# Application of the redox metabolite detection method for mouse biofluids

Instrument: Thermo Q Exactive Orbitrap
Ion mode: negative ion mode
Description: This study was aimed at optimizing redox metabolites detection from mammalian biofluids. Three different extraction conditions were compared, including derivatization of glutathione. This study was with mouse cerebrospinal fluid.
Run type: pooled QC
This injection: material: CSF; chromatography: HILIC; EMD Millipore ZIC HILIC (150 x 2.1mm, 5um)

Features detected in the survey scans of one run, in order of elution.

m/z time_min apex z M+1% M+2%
151.051 6.18 4.8e4 - - -
122.007 6.18 3.5e4 - - -
273.073 6.18 3.4e4 - - -
378.988 6.20 4.0e5 1 21 -
241.020 6.20 3.0e5 1 14 -
248.021 6.20 4.4e4 - - -
365.036 6.21 4.1e5 - - -
269.078 6.21 3.6e5 1 13 -
244.007 6.21 2.0e5 - - -
142.014 6.21 1.9e5 - - -
401.057 6.21 1.4e5 1 14 -
197.031 6.21 1.4e5 - - -
302.052 6.21 1.2e5 - - -
216.015 6.21 1.0e5 - - -
350.993 6.21 9.3e4 - - -
133.014 6.21 8.8e4 - - -
327.036 6.21 8.5e4 - - -
207.051 6.21 7.2e4 - - -
123.015 6.21 6.8e4 - - -
571.015 6.21 6.0e4 - - -
109.041 6.21 5.1e4 - - -
382.063 6.21 3.5e4 - - -
313.004 6.21 3.5e4 - - -
364.053 6.23 1.3e5 - - -
275.041 6.23 4.1e4 - - -
87.009 6.23 4.8e5 - - -
102.020 6.23 4.3e5 - - -
353.009 6.23 1.2e5 1 22 -
321.047 6.23 9.4e4 - - -
118.015 6.23 7.3e4 - - -
116.983 6.23 6.8e4 - - -
139.999 6.23 6.2e4 - - -
181.992 6.23 5.1e4 - - -
100.012 6.23 4.9e4 - - -
103.999 6.23 3.6e4 - - -
225.186 6.23 3.4e4 - - -
381.970 6.25 8.7e4 - - -
273.976 6.26 6.3e5 - - -
275.979 6.26 6.1e5 - - -
126.905 6.26 4.6e5 - - -
303.974 6.26 4.3e5 - - -
321.985 6.26 3.7e5 1 21 11
409.043 6.26 3.7e5 1 16 -
83.014 6.26 3.6e5 - - -
196.979 6.26 3.3e5 - - -
261.980 6.26 3.2e5 - - -
276.988 6.26 3.1e5 - - -
275.013 6.26 2.5e5 - - -
124.988 6.26 2.3e5 - - -
330.047 6.26 2.2e5 - - -
184.961 6.26 2.1e5 - - -
154.058 6.26 2.1e5 - - -
289.037 6.26 2.0e5 - - -
277.996 6.26 1.9e5 - - -
228.012 6.26 1.8e5 - - -
232.973 6.26 1.8e5 - - -
398.956 6.26 1.7e5 - - -
242.981 6.26 1.6e5 - - -
392.036 6.26 1.5e5 - - -
277.943 6.26 1.5e5 - - -
531.943 6.26 1.5e5 - - -
587.996 6.26 1.4e5 - - -
203.020 6.26 1.1e5 - - -
594.979 6.26 1.0e5 - - -
408.047 6.26 9.8e4 - - -
458.907 6.26 9.5e4 - - -
205.987 6.26 8.7e4 - - -
88.988 6.26 8.1e4 - - -
148.044 6.26 8.1e4 - - -
213.186 6.26 7.7e4 - - -
86.000 6.26 6.8e4 - - -
365.975 6.26 6.6e4 - - -
144.002 6.26 6.4e4 - - -
151.001 6.26 5.9e4 - - -
251.017 6.26 5.3e4 - - -
86.033 6.26 5.1e4 - - -
280.236 6.26 5.0e4 - - -
157.014 6.26 4.9e4 - - -
422.996 6.26 4.6e4 - - -
531.226 6.26 4.3e4 - - -
172.142 6.26 4.3e4 - - -
131.035 6.26 4.2e4 - - -
630.958 6.26 4.0e4 - - -
215.838 6.26 3.6e4 - - -
363.996 6.26 3.4e4 - - -
203.083 6.28 1.9e5 - - -
318.932 6.28 1.4e5 - - -
131.024 6.28 7.9e4 - - -
135.945 6.28 7.4e4 - - -
387.821 6.28 6.9e4 - - -
316.739 6.28 6.8e4 - - -
200.174 6.28 5.7e4 - - -
170.009 6.28 5.1e4 - - -
219.015 6.28 4.5e4 - - -
141.092 6.28 4.2e4 - - -
257.030 6.28 4.1e4 - - -
273.025 6.30 5.8e4 - - -
336.057 6.30 5.1e4 - - -
127.004 6.31 5.8e5 - - -
187.072 6.31 1.8e5 - - -
144.030 6.31 1.7e5 - - -
194.991 6.31 1.5e5 - - -
126.020 6.31 9.4e4 - - -
118.041 6.31 7.7e4 - - -
193.024 6.31 6.5e4 - - -
92.022 6.31 5.4e4 - - -
220.147 6.31 4.9e4 - - -
281.015 6.31 4.3e4 - - -
126.987 6.33 3.3e5 - - -
383.024 6.33 8.8e4 - - -
112.012 6.33 7.9e4 - - -
242.221 6.33 4.7e4 - - -
365.975 6.35 8.3e4 - - -
321.985 6.36 6.4e5 1 9 -
261.980 6.36 5.7e5 - - -
196.979 6.36 5.6e5 - - -
812.924 6.36 5.0e5 - - -
155.993 6.36 4.3e5 - - -
416.947 6.36 4.0e5 1 19 -
232.973 6.36 4.0e5 - - -
148.994 6.36 4.0e5 - - -
184.961 6.36 3.7e5 - - -
275.013 6.36 3.7e5 1 19 -
277.995 6.36 3.6e5 - - -
227.005 6.36 3.6e5 - - -
242.982 6.36 3.4e5 - - -
228.012 6.36 3.3e5 - - -
107.991 6.36 3.3e5 - - -
193.008 6.36 3.1e5 - - -
98.743 6.36 2.8e5 - - -
362.993 6.36 2.7e5 - - -
166.054 6.36 2.6e5 - - -
398.955 6.36 2.5e5 - - -
154.985 6.36 2.3e5 - - -
301.011 6.36 1.8e5 - - -
531.943 6.36 1.7e5 - - -
330.047 6.36 1.6e5 - - -
120.999 6.36 1.6e5 - - -
277.943 6.36 1.6e5 - - -
106.996 6.36 1.4e5 - - -
230.981 6.36 1.3e5 - - -
96.977 6.36 1.2e5 - - -
298.943 6.36 1.1e5 - - -
171.987 6.36 1.1e5 - - -
410.960 6.36 1.1e5 - - -
292.964 6.36 1.1e5 - - -
277.975 6.36 1.1e5 - - -
233.981 6.36 9.6e4 - - -
125.991 6.36 9.5e4 - - -
408.047 6.36 8.7e4 - - -
289.037 6.36 8.6e4 - - -
372.957 6.36 8.0e4 - - -
408.059 6.36 8.0e4 - - -
185.969 6.36 7.5e4 - - -
381.982 6.36 7.4e4 - - -
222.982 6.36 7.3e4 - - -
145.051 6.36 6.7e4 - - -
179.989 6.36 6.6e4 - - -
379.006 6.36 6.4e4 - - -
72.993 6.36 6.0e4 - - -
587.997 6.36 5.8e4 - - -
283.257 6.36 5.7e4 - - -
234.984 6.36 5.5e4 - - -
661.121 6.36 5.5e4 - - -
239.201 6.36 5.1e4 - - -
154.981 6.36 5.0e4 - - -
297.243 6.36 4.6e4 - - -
130.931 6.36 4.3e4 - - -
397.038 6.36 4.3e4 - - -
166.044 6.36 3.8e4 - - -
379.052 6.38 3.4e5 1 20 -
186.017 6.38 2.1e5 - - -
272.972 6.38 1.2e5 - - -
106.981 6.38 1.1e5 - - -
148.986 6.38 8.0e4 - - -
315.003 6.38 6.8e4 - - -
296.476 6.38 5.6e4 - - -
79.957 6.38 5.5e4 - - -
335.006 6.38 4.6e4 - - -
143.035 6.38 4.4e4 - - -
401.034 6.40 3.6e4 - - -
119.035 6.41 2.4e5 - - -
159.030 6.41 1.3e5 - - -
361.042 6.41 9.7e4 - - -
335.029 6.41 9.5e4 - - -
277.000 6.41 8.1e4 - - -
339.001 6.41 7.8e4 - - -
488.992 6.41 5.3e4 - - -
320.990 6.41 3.9e4 - - -
136.040 6.41 3.5e4 - - -
224.083 6.43 3.8e4 - - -
172.025 6.43 5.1e5 1 6 -
146.046 6.43 1.5e5 - - -
189.029 6.43 1.1e5 - - -
189.040 6.43 9.9e4 - - -
182.964 6.43 6.1e4 - - -
101.024 6.46 4.6e5 - - -
145.014 6.46 4.2e5 - - -
593.960 6.46 1.7e5 - - -
189.004 6.46 7.5e4 - - -
114.936 6.46 5.7e4 - - -
459.327 6.46 4.8e4 - - -
339.033 6.46 4.2e4 - - -
586.993 6.48 3.5e5 1 30 11
661.122 6.48 4.6e4 - - -
542.946 6.48 3.5e4 - - -
276.988 6.48 5.9e5 - - -
364.991 6.48 5.6e5 1 17 11
416.947 6.48 5.3e5 1 14 -
321.985 6.48 4.3e5 - - -
148.994 6.48 4.1e5 - - -
261.980 6.48 3.9e5 - - -
155.993 6.48 3.8e5 - - -
115.076 6.48 3.6e5 - - -
184.961 6.48 3.5e5 - - -
231.989 6.48 3.5e5 - - -
330.047 6.48 2.9e5 - - -
228.012 6.48 2.9e5 - - -
362.993 6.48 2.8e5 1 22 -
275.013 6.48 2.6e5 - - -
193.008 6.48 2.5e5 - - -
277.995 6.48 2.4e5 - - -
107.991 6.48 2.0e5 - - -
398.957 6.48 1.9e5 - - -
365.975 6.48 1.5e5 - - -
531.943 6.48 1.3e5 - - -
124.995 6.48 1.3e5 - - -
120.999 6.48 1.3e5 - - -
277.944 6.48 1.2e5 - - -
410.960 6.48 1.1e5 - - -
408.059 6.48 1.1e5 - - -
408.047 6.48 1.0e5 - - -
222.982 6.48 9.4e4 - - -
292.964 6.48 9.1e4 - - -
343.968 6.48 9.1e4 - - -
137.036 6.48 9.0e4 - - -
381.970 6.48 8.9e4 - - -
205.160 6.48 8.8e4 - - -
301.011 6.48 8.5e4 - - -
379.007 6.48 7.0e4 - - -
254.221 6.48 6.8e4 - - -
227.071 6.48 6.6e4 - - -
415.009 6.48 6.5e4 - - -
177.040 6.48 5.8e4 - - -
410.047 6.48 4.9e4 - - -
165.997 6.48 4.7e4 - - -
302.052 6.48 4.7e4 - - -
294.180 6.48 4.1e4 - - -
141.056 6.48 4.0e4 - - -
455.968 6.48 3.9e4 - - -
119.050 6.48 3.9e4 - - -
93.019 6.48 3.9e4 - - -
130.999 6.48 3.8e4 - - -
198.954 6.48 3.6e4 - - -
137.941 6.48 3.6e4 - - -
98.001 6.48 3.5e4 - - -
226.018 6.48 3.5e4 - - -
125.024 6.48 3.4e4 - - -
353.037 6.51 7.0e4 - - -
518.963 6.51 5.3e4 1 27 -
207.051 6.51 4.6e4 - - -
220.147 6.51 4.4e4 - - -
154.087 6.51 4.4e4 - - -
224.083 6.51 3.6e4 - - -
161.009 6.53 3.2e5 - - -
127.076 6.53 3.7e4 - - -
169.087 6.56 3.5e4 - - -
185.118 6.56 3.4e4 - - -
242.078 6.58 8.2e4 - - -
113.024 6.58 4.2e4 - - -
96.985 6.58 3.9e4 - - -
185.082 6.58 3.7e4 - - -
260.993 6.61 5.2e5 1 18 -
586.993 6.61 4.5e5 1 19 -
350.976 6.61 3.8e5 1 16 -
520.963 6.61 3.4e5 1 26 17
110.991 6.61 3.1e5 - - -
276.988 6.61 2.6e5 - - -
321.985 6.61 2.6e5 - - -
155.993 6.61 2.3e5 - - -
275.979 6.61 2.2e5 - - -
416.947 6.61 2.2e5 1 27 -
303.974 6.61 2.0e5 - - -
273.976 6.61 1.9e5 1 28 -
362.993 6.61 1.6e5 1 22 -
275.013 6.61 1.3e5 - - -
261.980 6.61 1.1e5 - - -
277.995 6.61 1.1e5 - - -
330.047 6.61 1.0e5 - - -
398.956 6.61 8.7e4 - - -
531.943 6.61 8.7e4 - - -
228.013 6.61 8.1e4 - - -
232.974 6.61 7.3e4 - - -
365.975 6.61 6.1e4 - - -
343.967 6.61 6.0e4 - - -
608.975 6.61 5.9e4 - - -
381.982 6.61 5.2e4 - - -
379.007 6.61 4.5e4 - - -
255.019 6.61 4.5e4 - - -
166.044 6.61 4.4e4 - - -
234.158 6.61 4.1e4 - - -
239.202 6.61 3.9e4 - - -
223.134 6.61 3.4e4 - - -
149.009 6.63 3.9e4 - - -
76.970 6.66 2.8e5 - - -
177.092 6.66 2.3e5 - - -
221.067 6.66 1.7e5 - - -
92.022 6.66 5.0e4 - - -
131.035 6.66 4.6e4 - - -
151.001 6.66 4.3e4 - - -
118.015 6.66 4.2e4 - - -
119.050 6.66 3.5e4 - - -
114.020 6.66 3.4e4 - - -
261.149 6.68 1.0e5 - - -
278.013 6.68 7.8e4 - - -
249.150 6.68 7.3e4 1 17 -
135.945 6.68 6.7e4 - - -
179.989 6.68 5.4e4 - - -
93.001 6.68 3.7e4 - - -
141.092 6.68 3.5e4 - - -
166.040 6.68 3.4e4 - - -
130.023 6.71 4.1e5 1 17 -
193.024 6.71 1.2e5 - - -
372.971 6.71 9.5e4 - - -
252.994 6.71 5.2e4 - - -
275.021 6.71 4.4e4 - - -
189.004 6.71 3.8e4 - - -
586.993 6.73 5.7e5 1 24 8
520.963 6.73 1.5e5 - - -
293.997 6.73 7.1e4 - - -
531.943 6.73 6.7e4 - - -
398.956 6.73 6.7e4 - - -
260.993 6.73 4.4e5 1 16 10
350.976 6.73 4.1e5 1 16 -
390.037 6.73 3.5e5 - - -
275.979 6.73 2.4e5 - - -
416.947 6.73 2.3e5 1 21 -
276.987 6.73 2.2e5 - - -
155.000 6.73 2.2e5 - - -
321.985 6.73 2.1e5 - - -
273.976 6.73 2.0e5 1 17 -
303.975 6.73 1.8e5 - - -
243.062 6.73 1.8e5 - - -
93.035 6.73 1.6e5 - - -
362.993 6.73 1.5e5 - - -
275.013 6.73 1.5e5 - - -
594.979 6.73 1.3e5 - - -
277.996 6.73 1.2e5 - - -
261.980 6.73 1.0e5 - - -
365.975 6.73 9.1e4 - - -
330.047 6.73 5.7e4 - - -
129.024 6.73 5.4e4 - - -
93.019 6.73 5.0e4 - - -
277.943 6.73 4.5e4 - - -
343.967 6.73 4.5e4 - - -
408.047 6.73 4.3e4 - - -
298.047 6.73 4.3e4 - - -
298.943 6.73 3.5e4 - - -
410.960 6.73 3.5e4 - - -
294.994 6.76 2.5e5 1 8 -
405.029 6.76 2.2e5 1 18 -
213.002 6.76 1.3e5 - - -
322.003 6.76 1.1e5 - - -
343.028 6.76 7.8e4 1 16 -
387.018 6.76 7.7e4 - - -
133.087 6.76 7.2e4 - - -
213.186 6.76 5.6e4 - - -
348.979 6.76 5.0e4 - - -
122.025 6.76 5.0e4 - - -
281.028 6.76 4.5e4 - - -
423.039 6.76 3.9e4 - - -
161.046 6.76 3.5e4 - - -
99.009 6.78 4.1e5 - - -
228.997 6.78 9.7e4 - - -
129.024 6.78 5.3e4 - - -
140.978 6.78 3.6e4 - - -
242.028 6.81 2.5e5 - - -
275.997 6.81 1.2e5 - - -
116.080 6.81 3.5e4 - - -
319.987 6.83 6.0e4 - - -
122.991 6.83 5.6e5 - - -
273.976 6.83 5.3e5 1 16 -
275.979 6.83 5.3e5 - - -
178.992 6.83 5.3e5 - - -
303.974 6.83 4.5e5 - - -
276.987 6.83 4.3e5 - - -
416.947 6.83 4.1e5 1 22 12
321.985 6.83 4.0e5 - - -
115.004 6.83 3.9e5 1 5 -
196.979 6.83 3.5e5 - - -
364.991 6.83 3.4e5 1 17 -
812.923 6.83 3.1e5 - - -
184.961 6.83 2.9e5 - - -
76.970 6.83 2.7e5 - - -
520.963 6.83 2.7e5 1 20 -
261.980 6.83 2.7e5 - - -
409.043 6.83 2.6e5 1 13 -
277.995 6.83 2.3e5 - - -
275.013 6.83 2.2e5 - - -
98.743 6.83 2.1e5 - - -
